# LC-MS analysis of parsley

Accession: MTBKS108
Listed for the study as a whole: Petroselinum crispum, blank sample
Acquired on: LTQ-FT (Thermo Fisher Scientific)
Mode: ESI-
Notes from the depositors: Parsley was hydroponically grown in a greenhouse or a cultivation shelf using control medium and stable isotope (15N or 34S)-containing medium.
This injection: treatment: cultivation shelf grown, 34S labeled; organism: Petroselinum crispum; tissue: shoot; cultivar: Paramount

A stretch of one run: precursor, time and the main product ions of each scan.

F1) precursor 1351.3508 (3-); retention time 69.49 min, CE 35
<peaks>
[841.7253,23]
[1001.1427,100]
[1209.1765,16]
[1250.8135,17]
</peaks>

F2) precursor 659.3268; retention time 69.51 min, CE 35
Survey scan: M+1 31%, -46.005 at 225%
<peaks>
[292.2832,15]
[357.3592,19]
[383.1506,7]
[467.3521,7]
[472.0729,16]
[477.1980,13]
[508.2057,15]
[521.4743,28]
[523.3036,8]
[536.2791,22]
[569.7053,9]
[575.2827,9]
[583.3976,55]
[612.9845,31]
[613.7307,12]
[614.9720,15]
[627.3414,100]
[641.5020,39]
</peaks>

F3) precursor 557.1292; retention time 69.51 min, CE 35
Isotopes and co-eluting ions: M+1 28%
<peaks>
[349.3126,2]
[492.4046,3]
[513.2428,100]
</peaks>

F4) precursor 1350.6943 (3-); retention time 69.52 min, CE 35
<peaks>
[565.3617,16]
[1065.3113,100]
[1149.7317,19]
[1163.8186,12]
[1306.8033,17]
</peaks>

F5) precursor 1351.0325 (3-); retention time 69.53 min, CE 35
<peaks>
[1320.1079,100]
[1336.2939,95]
</peaks>

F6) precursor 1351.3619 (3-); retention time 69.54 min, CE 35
<peaks>
[904.4550,38]
[995.3192,52]
[1037.6654,100]
[1212.1992,94]
[1306.5132,52]
[1320.8971,71]
</peaks>

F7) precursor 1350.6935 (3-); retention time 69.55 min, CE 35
<peaks>
[1328.7325,24]
[1794.7557,100]
</peaks>

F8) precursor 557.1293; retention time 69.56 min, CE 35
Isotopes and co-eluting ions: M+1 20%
<peaks>
[471.2732,6]
[511.5137,3]
[513.2390,100]
[539.4263,3]
</peaks>

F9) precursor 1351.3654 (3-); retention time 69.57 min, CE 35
<peaks>
[641.1471,31]
[1062.5144,11]
[1274.4636,45]
[1306.2791,47]
[1326.6799,100]
</peaks>

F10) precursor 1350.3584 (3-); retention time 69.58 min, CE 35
<peaks>
[717.6953,100]
</peaks>

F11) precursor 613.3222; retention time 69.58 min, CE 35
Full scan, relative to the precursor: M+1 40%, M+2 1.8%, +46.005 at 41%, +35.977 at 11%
<peaks>
[182.9734,4]
[211.2687,4]
[212.2531,4]
[317.2063,3]
[359.4212,7]
[420.2163,2]
[448.0665,4]
[451.1561,4]
[479.1959,2]
[567.4454,3]
[570.3875,12]
[590.1412,4]
[595.3740,37]
[596.5126,100]
</peaks>

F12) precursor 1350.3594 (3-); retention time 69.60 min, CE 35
<peaks>
[575.5271,9]
[1216.6758,15]
[1333.7380,42]
[1337.0308,41]
[1746.9026,100]
</peaks>
